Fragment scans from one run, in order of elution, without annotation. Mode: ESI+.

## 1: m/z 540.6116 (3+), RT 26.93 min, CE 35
1. 736.561	100
2. 532.856	33
3. 566.978	28
4. 527.618	28
5. 429.450	22
6. 427.357	19
7. 375.256	18
8. 992.599	15
9. 392.437	13
10. 555.259	13
11. 394.277	12
12. 683.530	11
13. 810.204	9
14. 229.117	8
15. 160.081	6
16. 318.177	6
17. 522.364	6
18. 574.505	5

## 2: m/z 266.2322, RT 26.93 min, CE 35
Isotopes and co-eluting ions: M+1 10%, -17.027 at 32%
1. 237.937	100
2. 201.976	59
3. 249.067	34
4. 166.083	11
5. 167.072	9
6. 250.973	9
7. 174.153	6
8. 239.113	5
9. 225.140	5
10. 249.967	4
11. 223.089	4
12. 203.044	3
13. 207.265	2
14. 220.214	2
15. 175.083	2

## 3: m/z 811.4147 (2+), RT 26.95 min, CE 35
1. 736.999	100
2. 736.365	75
3. 680.075	68
4. 788.133	31
5. 1164.572	19
6. 666.129	19
7. 1165.601	18
8. 723.041	14
9. 680.960	12
10. 1065.552	11
11. 1221.610	10
12. 801.820	10
13. 793.209	9
14. 789.049	8
15. 1066.568	8
16. 722.387	7
17. 794.060	7
18. 1222.616	7

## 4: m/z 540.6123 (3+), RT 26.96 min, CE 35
1. 736.495	100
2. 523.237	94
3. 522.558	83
4. 443.296	70
5. 424.386	65
6. 527.490	58
7. 480.385	54
8. 1131.810	44
9. 518.955	42
10. 394.368	41
11. 327.261	36
12. 513.333	32
13. 458.311	23
14. 505.887	23
15. 296.987	20
16. 317.328	19
17. 812.421	14
18. 298.364	11

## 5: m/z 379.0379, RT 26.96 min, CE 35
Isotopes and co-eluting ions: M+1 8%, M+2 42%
1. 311.003	100
2. 310.185	49

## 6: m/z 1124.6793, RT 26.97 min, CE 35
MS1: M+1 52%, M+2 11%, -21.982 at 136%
1. 1065.717	100
2. 1066.644	76
3. 1105.673	25
4. 1106.750	19
5. 994.587	8
6. 995.685	5
7. 1095.622	4
8. 1037.660	3
9. 1096.698	3
10. 1038.700	3
11. 863.489	2
12. 898.592	2

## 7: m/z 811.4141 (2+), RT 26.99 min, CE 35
1. 736.608	100
2. 680.049	50
3. 737.468	18
4. 788.107	17
5. 1164.545	15
6. 666.085	14
7. 722.515	12
8. 1165.549	11
9. 680.992	9
10. 793.702	8
11. 1221.586	7
12. 1065.644	7
13. 801.788	6
14. 788.997	5
15. 727.697	4
16. 1222.581	4
17. 994.453	4
18. 1066.566	4

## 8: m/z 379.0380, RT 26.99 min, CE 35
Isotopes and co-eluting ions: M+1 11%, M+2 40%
1. 310.979	100
2. 309.984	32

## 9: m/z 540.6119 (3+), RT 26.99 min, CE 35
1. 522.718	100
2. 397.855	61
3. 525.997	55
4. 443.239	44
5. 504.398	40
6. 513.100	35
7. 626.353	34
8. 199.237	33
9. 297.297	30
10. 358.088	27
11. 1135.055	24
12. 310.217	24
13. 195.402	23
14. 454.014	22
15. 455.108	22
16. 378.295	21
17. 479.345	19
18. 185.335	18

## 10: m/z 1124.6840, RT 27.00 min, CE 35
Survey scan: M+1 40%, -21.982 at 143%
1. 1066.655	100
2. 1065.696	83
3. 1106.658	24
4. 1105.634	17
5. 995.656	7
6. 994.565	7
7. 1038.673	4
8. 1037.676	4
9. 1096.726	4
10. 863.510	3
11. 1095.623	2

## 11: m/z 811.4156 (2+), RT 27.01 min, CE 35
1. 736.652	100
2. 680.195	54
3. 788.311	22
4. 737.535	22
5. 666.097	15
6. 1164.569	13
7. 722.653	12
8. 1165.530	12
9. 681.128	10
10. 1222.664	6
11. 793.669	6
12. 1065.433	6
13. 1221.699	6
14. 1066.482	5
15. 1166.542	4
16. 666.963	4
17. 789.074	4
18. 801.700	3

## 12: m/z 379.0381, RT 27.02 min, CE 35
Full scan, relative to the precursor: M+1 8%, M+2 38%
1. 310.946	100
2. 309.978	30

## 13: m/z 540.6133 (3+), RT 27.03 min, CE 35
1. 736.481	100
2. 491.324	30
3. 509.628	13
4. 481.924	11
5. 1065.568	7
6. 680.071	7
7. 522.249	7
8. 391.331	7
9. 439.372	6
10. 497.067	5
11. 626.191	5
12. 523.010	5
13. 780.382	5
14. 225.316	5
15. 403.481	4
16. 251.280	4
17. 484.448	4
18. 379.243	4

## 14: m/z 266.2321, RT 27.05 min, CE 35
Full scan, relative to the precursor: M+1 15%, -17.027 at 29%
1. 238.056	100
2. 202.075	43
3. 249.196	16
4. 251.157	10
5. 167.172	8
6. 166.091	7
7. 173.968	7
8. 250.046	5
9. 219.944	3
10. 137.940	2
11. 223.097	2

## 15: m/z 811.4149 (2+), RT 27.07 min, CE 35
1. 736.640	100
2. 680.117	53
3. 737.479	20
4. 788.567	14
5. 1164.546	13
6. 722.706	12
7. 666.100	12
8. 1165.617	12
9. 787.911	10
10. 793.211	8
11. 681.017	6
12. 1065.460	6
13. 1221.584	6
14. 1066.591	5
15. 1222.616	5
16. 793.849	4
17. 723.591	4
18. 802.087	4

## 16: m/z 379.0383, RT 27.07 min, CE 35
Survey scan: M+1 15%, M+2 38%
1. 310.977	100
2. 310.002	31

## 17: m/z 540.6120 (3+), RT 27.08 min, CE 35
1. 736.584	100
2. 522.779	78
3. 443.213	42
4. 491.666	34
5. 277.800	31
6. 634.564	27
7. 369.574	26
8. 737.261	23
9. 495.283	22
10. 240.156	22
11. 442.226	17
12. 509.871	16
13. 395.236	16
14. 480.553	16
15. 1222.912	15
16. 429.315	15
17. 479.430	15
18. 483.869	13

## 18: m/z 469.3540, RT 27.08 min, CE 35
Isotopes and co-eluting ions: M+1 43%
1. 451.317	100
2. 425.291	76
3. 437.076	68
4. 392.147	54
5. 387.275	43
6. 409.151	39
7. 245.001	29
8. 313.358	23
9. 213.230	22
10. 393.378	21
11. 290.340	20
12. 434.190	19
13. 439.182	18
14. 338.086	18
15. 331.234	17
16. 356.956	17
17. 441.268	16
18. 288.298	15

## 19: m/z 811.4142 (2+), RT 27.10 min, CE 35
1. 736.608	100
2. 680.533	30
3. 679.797	27
4. 737.455	19
5. 788.108	18
6. 1164.512	16
7. 666.143	14
8. 722.696	14
9. 1165.556	13
10. 793.650	9
11. 1065.540	8
12. 801.700	7
13. 1221.581	6
14. 788.933	5
15. 994.467	5
16. 727.765	5
17. 1222.642	5
18. 1066.562	3

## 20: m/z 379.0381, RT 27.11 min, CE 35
1. 310.938	100
2. 309.998	32

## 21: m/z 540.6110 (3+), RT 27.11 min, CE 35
1. 522.436	100
2. 496.456	85
3. 509.505	80
4. 491.476	66
5. 369.270	51
6. 510.494	50
7. 362.019	43
8. 735.745	31
9. 284.348	30
10. 497.206	24
11. 327.328	22
12. 495.423	20
13. 293.206	19
14. 375.271	14
15. 784.711	14
16. 388.070	13
17. 455.104	12
18. 443.399	11

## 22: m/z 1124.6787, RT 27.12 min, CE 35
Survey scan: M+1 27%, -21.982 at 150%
1. 1066.610	100
2. 1065.635	67
3. 1106.670	25
4. 1105.690	15
5. 995.685	6
6. 994.579	5
7. 1096.731	4
8. 1038.760	4
9. 1095.708	3
10. 1037.740	2
11. 864.610	2
12. 1062.696	2

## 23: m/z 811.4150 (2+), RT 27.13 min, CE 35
1. 736.592	100
2. 679.796	27
3. 680.528	26
4. 737.457	18
5. 788.141	18
6. 1164.570	14
7. 722.655	13
8. 666.121	10
9. 1165.577	10
10. 793.142	7
11. 794.031	7
12. 1065.562	7
13. 802.104	7
14. 727.736	5
15. 1221.597	4
16. 1222.554	4
17. 1066.494	4
18. 788.970	4

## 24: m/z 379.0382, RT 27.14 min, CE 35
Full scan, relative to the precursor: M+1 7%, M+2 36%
1. 310.970	100
2. 310.015	30

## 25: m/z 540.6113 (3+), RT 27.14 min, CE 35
1. 509.049	100
2. 523.209	91
3. 475.957	84
4. 745.303	74
5. 505.988	71
6. 419.091	56
7. 736.534	45
8. 173.121	40
9. 368.027	30
10. 374.028	27
11. 732.302	22
12. 484.214	15
13. 740.114	15
14. 498.717	13
15. 327.091	12
16. 495.114	12
17. 450.818	11
18. 413.254	10

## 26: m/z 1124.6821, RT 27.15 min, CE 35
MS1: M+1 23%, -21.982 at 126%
1. 1065.715	100
2. 1066.648	81
3. 1105.666	22
4. 1106.679	18
5. 994.566	8
6. 995.662	6
7. 1037.595	4
8. 1038.646	3
9. 1095.641	3
10. 1096.762	3
11. 863.455	2

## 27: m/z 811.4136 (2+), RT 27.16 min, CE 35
1. 737.053	100
2. 736.326	60
3. 680.180	51
4. 1164.569	21
5. 788.588	18
6. 1165.630	16
7. 722.643	14
8. 680.958	13
9. 666.644	12
10. 787.838	12
11. 1065.527	8
12. 793.079	8
13. 1221.625	7
14. 1066.527	6
15. 723.549	6
16. 665.822	6
17. 794.041	5
18. 727.875	5

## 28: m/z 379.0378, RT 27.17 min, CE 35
1. 310.997	100
2. 309.973	28

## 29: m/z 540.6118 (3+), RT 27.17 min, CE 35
1. 449.677	100
2. 521.817	98
3. 518.956	93
4. 522.618	60
5. 519.599	52
6. 736.415	47
7. 378.143	46
8. 470.315	42
9. 472.393	37
10. 300.231	31
11. 253.971	25
12. 282.661	24
13. 467.563	19
14. 523.971	17
15. 367.161	16
16. 492.149	14
17. 508.047	12
18. 379.203	12

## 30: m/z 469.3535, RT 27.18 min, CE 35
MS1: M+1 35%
1. 451.463	100
2. 388.686	45
3. 364.939	43
4. 453.482	36
5. 390.232	27
6. 460.127	24
7. 213.138	24
8. 409.020	23
9. 378.734	20
10. 455.347	20
11. 427.249	17
12. 442.717	15
13. 155.105	14
14. 302.334	13
15. 395.880	13
16. 273.187	12
17. 452.203	12
18. 324.926	12

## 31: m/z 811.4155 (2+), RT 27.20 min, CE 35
1. 736.655	100
2. 680.527	34
3. 737.423	25
4. 679.835	20
5. 788.568	16
6. 1164.545	16
7. 722.681	15
8. 1165.602	12
9. 666.525	9
10. 794.061	7
11. 793.134	7
12. 1065.436	6
13. 787.854	6
14. 1222.621	6
15. 1221.540	5
16. 665.791	5
17. 1166.658	5
18. 1066.473	4

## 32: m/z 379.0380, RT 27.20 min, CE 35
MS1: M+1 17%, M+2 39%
1. 310.953	100
2. 309.983	31

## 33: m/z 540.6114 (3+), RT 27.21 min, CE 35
1. 522.333	100
2. 671.870	89
3. 736.415	76
4. 514.228	57
5. 415.260	49
6. 994.732	48
7. 352.302	37
8. 346.343	37
9. 341.335	36
10. 484.189	34
11. 566.238	33
12. 379.483	30
13. 457.052	21
14. 376.218	13
15. 480.832	10
16. 227.254	7
17. 500.916	7
18. 443.126	6

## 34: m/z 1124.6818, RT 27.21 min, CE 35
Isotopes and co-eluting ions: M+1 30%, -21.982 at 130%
1. 1066.662	100
2. 1065.672	88
3. 1106.624	26
4. 1105.652	18
5. 995.587	7
6. 994.625	7
7. 1038.689	4
8. 1037.747	3
9. 1096.636	3
10. 1095.581	3
11. 863.679	2
12. 898.588	2
13. 864.623	2

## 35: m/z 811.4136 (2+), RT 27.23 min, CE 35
1. 736.620	100
2. 680.510	31
3. 679.811	25
4. 737.571	19
5. 788.194	18
6. 1164.506	15
7. 722.618	13
8. 1165.574	12
9. 665.870	8
10. 1221.613	6
11. 666.540	6
12. 801.844	6
13. 793.223	6
14. 1066.549	6
15. 1065.441	5
16. 794.153	5
17. 1222.566	5
18. 728.378	5

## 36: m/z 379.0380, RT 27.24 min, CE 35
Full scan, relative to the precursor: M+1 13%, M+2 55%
1. 310.929	100
2. 309.919	30

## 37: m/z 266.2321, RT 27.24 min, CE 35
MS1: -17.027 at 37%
1. 238.026	100
2. 202.077	55
3. 249.149	20
4. 250.997	12
5. 250.060	10
6. 167.070	10
7. 166.128	9
8. 174.068	9
9. 222.849	7
10. 220.972	4
11. 138.113	3
12. 239.256	3
13. 229.945	3
14. 175.199	2

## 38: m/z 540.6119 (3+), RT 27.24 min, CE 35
1. 522.214	100
2. 491.263	96
3. 483.906	90
4. 513.166	66
5. 298.312	58
6. 305.982	56
7. 523.180	47
8. 466.374	45
9. 494.663	35
10. 318.098	30
11. 453.114	22
12. 314.497	17
13. 260.464	15
14. 413.266	14
15. 379.105	14
16. 524.202	11
17. 665.446	11
18. 195.184	8

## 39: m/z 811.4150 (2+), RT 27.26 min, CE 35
1. 736.620	100
2. 680.068	44
3. 788.250	23
4. 737.460	18
5. 1164.516	14
6. 1165.568	12
7. 722.696	10
8. 680.920	10
9. 793.215	9
10. 666.586	8
11. 665.790	7
12. 1221.600	7
13. 1065.573	6
14. 1066.542	5
15. 727.695	4
16. 801.793	4
17. 794.107	4
18. 1222.621	4

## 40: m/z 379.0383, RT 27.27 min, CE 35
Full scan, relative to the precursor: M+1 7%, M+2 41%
1. 311.044	100
2. 310.104	43

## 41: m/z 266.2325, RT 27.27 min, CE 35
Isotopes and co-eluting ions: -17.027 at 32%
1. 237.939	100
2. 202.060	55
3. 249.093	16
4. 166.077	13
5. 174.080	10
6. 250.051	8
7. 167.083	8
8. 250.997	7
9. 239.093	4
10. 230.207	3
11. 174.995	2
12. 219.995	2

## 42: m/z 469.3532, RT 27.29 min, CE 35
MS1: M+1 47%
1. 452.260	100
2. 451.194	98
3. 334.071	80
4. 422.837	76
5. 396.147	54
6. 340.192	53
7. 447.262	49
8. 436.758	47
9. 459.911	41
10. 356.346	40
11. 316.806	39
12. 391.114	35
13. 313.023	34
14. 357.107	32
15. 363.126	27
16. 207.058	26
17. 346.854	17
18. 306.974	16

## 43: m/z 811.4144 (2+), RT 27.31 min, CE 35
1. 736.626	100
2. 680.130	49
3. 737.451	23
4. 788.129	19
5. 722.651	14
6. 1164.520	14
7. 1165.597	14
8. 666.456	10
9. 680.923	10
10. 793.818	9
11. 665.840	8
12. 1221.653	7
13. 1065.538	7
14. 1222.593	6
15. 801.804	6
16. 792.996	6
17. 1066.601	4
18. 788.910	4

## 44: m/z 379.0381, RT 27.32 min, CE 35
1. 310.991	100
2. 309.992	31

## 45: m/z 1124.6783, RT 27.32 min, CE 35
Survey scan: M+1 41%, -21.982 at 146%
1. 1066.635	100
2. 1065.630	71
3. 1106.673	29
4. 1105.718	18
5. 995.599	6
6. 994.538	5
7. 1038.658	5
8. 1095.648	3
9. 1096.748	3
10. 1037.598	3
11. 864.653	2

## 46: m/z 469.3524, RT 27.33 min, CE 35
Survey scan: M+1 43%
1. 452.241	100
2. 395.987	95
3. 413.335	50
4. 433.363	45
5. 454.125	43
6. 339.156	38
7. 419.887	32
8. 307.170	30
9. 412.375	28
10. 379.291	26
11. 312.920	24
12. 335.355	23
13. 332.211	20
14. 451.245	17
15. 428.097	14
16. 363.434	14
17. 347.269	13
18. 235.167	11

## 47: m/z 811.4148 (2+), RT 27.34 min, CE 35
1. 736.672	100
2. 680.531	35
3. 737.544	22
4. 679.849	20
5. 1164.605	15
6. 1165.608	13
7. 788.655	12
8. 722.744	10
9. 787.970	9
10. 793.576	8
11. 665.804	7
12. 666.679	6
13. 1222.684	6
14. 1221.602	6
15. 1065.449	6
16. 728.025	5
17. 801.701	5
18. 1066.586	5

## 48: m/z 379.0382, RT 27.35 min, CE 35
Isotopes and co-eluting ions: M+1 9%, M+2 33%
1. 311.014	100
2. 310.139	43

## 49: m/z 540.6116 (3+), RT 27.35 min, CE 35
1. 736.418	100
2. 677.153	15
3. 443.418	11
4. 378.064	9
5. 519.726	9
6. 491.323	8
7. 582.971	8
8. 397.899	7
9. 484.682	5
10. 399.329	5
11. 512.091	4
12. 523.399	4
13. 872.180	4
14. 522.543	4
15. 521.636	4
16. 727.972	3
17. 481.029	3
18. 496.169	3

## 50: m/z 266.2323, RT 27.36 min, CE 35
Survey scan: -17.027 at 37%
1. 237.897	100
2. 201.982	73
3. 166.213	10
4. 251.018	9
5. 167.184	9
6. 250.148	8
7. 248.059	8
8. 174.117	5
9. 220.186	4
10. 138.105	3
11. 203.112	3
12. 175.027	3
13. 238.907	2
14. 223.204	2

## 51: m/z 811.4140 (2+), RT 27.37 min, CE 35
1. 736.692	100
2. 680.126	49
3. 737.535	19
4. 788.146	15
5. 1164.524	13
6. 666.137	12
7. 722.675	11
8. 680.977	11
9. 1165.623	11
10. 1222.626	6
11. 788.864	6
12. 1166.676	5
13. 1065.535	5
14. 793.248	5
15. 728.269	4
16. 1221.560	4
17. 794.091	4
18. 666.993	4

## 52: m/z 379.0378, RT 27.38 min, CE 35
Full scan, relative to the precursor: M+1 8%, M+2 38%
1. 310.959	100
2. 310.064	42

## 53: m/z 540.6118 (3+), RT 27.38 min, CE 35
1. 509.799	100
2. 459.298	85
3. 736.337	60
4. 772.616	39
5. 506.135	37
6. 310.063	33
7. 317.395	29
8. 496.323	26
9. 385.236	26
10. 563.517	25
11. 523.458	23
12. 277.311	23
13. 497.998	22
14. 625.406	22
15. 486.248	20
16. 331.236	19
17. 443.369	18
18. 480.971	17

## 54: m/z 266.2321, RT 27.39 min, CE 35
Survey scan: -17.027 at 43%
1. 238.010	100
2. 202.014	65
3. 249.206	20
4. 167.217	6
5. 166.135	6
6. 174.100	6
7. 251.204	4
8. 138.174	3
9. 222.975	3
10. 220.227	3
11. 225.062	2

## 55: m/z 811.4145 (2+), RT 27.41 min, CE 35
1. 736.595	100
2. 680.062	50
3. 788.079	19
4. 737.527	19
5. 1164.557	15
6. 722.707	12
7. 666.028	10
8. 1165.563	9
9. 1221.534	9
10. 680.978	8
11. 793.281	8
12. 1065.485	7
13. 801.915	6
14. 727.677	5
15. 794.032	5
16. 788.956	5
17. 1066.524	5
18. 1222.565	4

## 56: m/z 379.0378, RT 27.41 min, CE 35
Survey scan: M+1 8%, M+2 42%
1. 310.943	100
2. 309.977	33

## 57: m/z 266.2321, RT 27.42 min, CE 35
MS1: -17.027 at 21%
1. 238.000	100
2. 201.971	51
3. 249.129	35
4. 166.070	16
5. 250.169	12
6. 248.190	10
7. 167.029	8
8. 251.187	8
9. 174.016	6
10. 223.091	5
11. 230.195	4
12. 137.969	3
13. 224.802	3
14. 221.118	2
15. 197.098	2

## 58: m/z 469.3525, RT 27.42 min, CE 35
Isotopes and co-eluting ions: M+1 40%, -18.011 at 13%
1. 425.214	100
2. 455.415	97
3. 451.156	94
4. 423.182	80
5. 307.329	75
6. 255.075	48
7. 396.242	46
8. 297.203	45
9. 344.858	33
10. 352.879	28
11. 265.039	28
12. 289.288	24
13. 314.049	23
14. 400.180	23
15. 211.241	23
16. 452.071	22
17. 401.142	18
18. 432.846	15

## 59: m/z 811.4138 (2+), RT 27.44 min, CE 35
1. 736.613	100
2. 680.526	32
3. 679.835	26
4. 1164.555	17
5. 788.091	16
6. 737.446	15
7. 1165.616	13
8. 666.065	12
9. 722.685	10
10. 1065.516	8
11. 793.198	6
12. 1221.604	5
13. 788.935	5
14. 994.451	4
15. 727.723	4
16. 1222.602	4
17. 1166.754	4
18. 1066.496	4

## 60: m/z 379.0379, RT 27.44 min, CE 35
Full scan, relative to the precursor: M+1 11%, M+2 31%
1. 310.952	100
2. 309.995	32

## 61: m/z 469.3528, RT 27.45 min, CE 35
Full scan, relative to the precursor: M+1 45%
1. 451.133	100
2. 441.709	79
3. 452.239	47
4. 269.197	35
5. 412.660	34
6. 423.142	31
7. 453.293	27
8. 411.367	27
9. 332.971	24
10. 426.066	22
11. 385.046	17
12. 183.853	16
13. 460.492	15
14. 202.242	14
15. 424.054	13
16. 275.777	13
17. 323.685	12
18. 369.121	11

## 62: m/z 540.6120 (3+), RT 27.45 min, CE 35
1. 460.256	100
2. 480.471	78
3. 378.123	65
4. 522.279	57
5. 526.453	56
6. 736.959	48
7. 457.290	46
8. 496.016	43
9. 470.984	39
10. 327.600	37
11. 444.136	36
12. 513.429	36
13. 508.439	35
14. 494.630	31
15. 442.317	30
16. 368.540	28
17. 727.819	27
18. 505.429	24

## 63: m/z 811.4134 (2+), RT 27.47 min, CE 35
1. 736.413	100
2. 737.072	93
3. 680.070	75
4. 1164.463	27
5. 666.126	25
6. 788.607	22
7. 722.631	20
8. 1165.555	19
9. 787.878	16
10. 681.004	15
11. 1065.425	11
12. 793.286	11
13. 1221.615	10
14. 1066.457	8
15. 801.787	8
16. 994.421	7
17. 1222.669	7
18. 723.475	6

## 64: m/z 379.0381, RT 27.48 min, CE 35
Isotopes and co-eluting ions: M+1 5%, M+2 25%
1. 310.989	100
2. 309.984	32

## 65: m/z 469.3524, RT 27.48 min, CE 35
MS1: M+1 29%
1. 412.997	100
2. 451.393	59
3. 453.251	48
4. 425.195	45
5. 351.004	45
6. 333.159	34
7. 440.901	32
8. 388.253	27
9. 441.503	27
10. 369.397	27
11. 288.807	26
12. 279.187	24
13. 347.413	24
14. 452.342	20
15. 280.073	19
16. 245.159	18
17. 357.404	18
18. 324.758	17

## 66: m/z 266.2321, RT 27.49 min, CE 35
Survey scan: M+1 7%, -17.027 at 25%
1. 237.978	100
2. 202.117	48
3. 249.180	19
4. 251.132	13
5. 166.151	11
6. 248.106	10
7. 239.009	5
8. 167.187	5
9. 250.250	4
10. 174.083	3
11. 223.111	2
12. 138.099	2

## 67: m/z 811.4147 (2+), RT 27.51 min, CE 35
1. 736.601	100
2. 680.084	52
3. 737.471	20
4. 788.125	16
5. 1164.556	15
6. 1165.565	11
7. 666.042	11
8. 722.657	10
9. 681.022	10
10. 793.655	7
11. 1065.481	7
12. 801.667	6
13. 1221.629	6
14. 727.806	5
15. 1066.556	5
16. 994.459	4
17. 1222.628	4
18. 1166.563	4

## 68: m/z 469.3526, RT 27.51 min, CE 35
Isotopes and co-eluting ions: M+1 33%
1. 451.462	100
2. 422.980	26
3. 237.142	26
4. 412.904	26
5. 323.701	24
6. 293.146	21
7. 441.221	21
8. 408.301	21
9. 450.680	19
10. 396.468	18
11. 452.322	17
12. 435.101	16
13. 352.390	15
14. 274.343	14
15. 433.123	12
16. 460.162	11
17. 356.982	8
18. 425.293	7

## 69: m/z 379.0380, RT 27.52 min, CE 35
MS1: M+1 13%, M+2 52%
1. 310.987	100
2. 310.002	31

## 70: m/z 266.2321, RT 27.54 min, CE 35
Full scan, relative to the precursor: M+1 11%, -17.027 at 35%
1. 238.046	100
2. 249.095	70
3. 201.993	69
4. 251.060	15
5. 250.051	11
6. 248.168	10
7. 166.097	10
8. 174.110	7
9. 175.188	5
10. 167.124	5
11. 230.002	4
12. 138.137	4
13. 223.171	4
14. 203.116	3

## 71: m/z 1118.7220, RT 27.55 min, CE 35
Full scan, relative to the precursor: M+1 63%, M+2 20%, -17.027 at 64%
1. 956.250	100
2. 1044.603	46
3. 849.148	33
4. 1087.281	27
5. 1086.502	24
6. 487.101	23
7. 1054.581	18
8. 996.976	14
9. 1073.690	7

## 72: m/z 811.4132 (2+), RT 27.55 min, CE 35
1. 737.066	100
2. 736.373	99
3. 680.105	90
4. 1164.566	29
5. 788.559	26
6. 722.637	25
7. 666.078	23
8. 1165.618	21
9. 787.857	14
10. 1065.479	12
11. 793.183	12
12. 681.047	11
13. 1221.672	10
14. 801.810	9
15. 728.170	9
16. 1222.645	8
17. 1066.528	8
18. 794.088	7

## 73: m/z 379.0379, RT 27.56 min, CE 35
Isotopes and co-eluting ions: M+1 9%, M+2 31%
1. 310.970	100
2. 309.988	30

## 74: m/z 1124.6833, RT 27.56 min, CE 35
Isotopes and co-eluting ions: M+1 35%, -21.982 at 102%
1. 1065.657	100
2. 1066.646	96
3. 1106.673	27
4. 1105.681	24
5. 994.635	8
6. 995.647	6
7. 1095.604	4
8. 1038.673	4
9. 1037.659	4
10. 1096.626	3
11. 863.476	3

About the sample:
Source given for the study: Brassica oleracea var. capitata
MS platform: LTQ-FT (Thermo Fisher Scientific)
This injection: organism: Brassica oleracea var. capitata; cultivar: Satsukiou; tissue: leaf
Dataset: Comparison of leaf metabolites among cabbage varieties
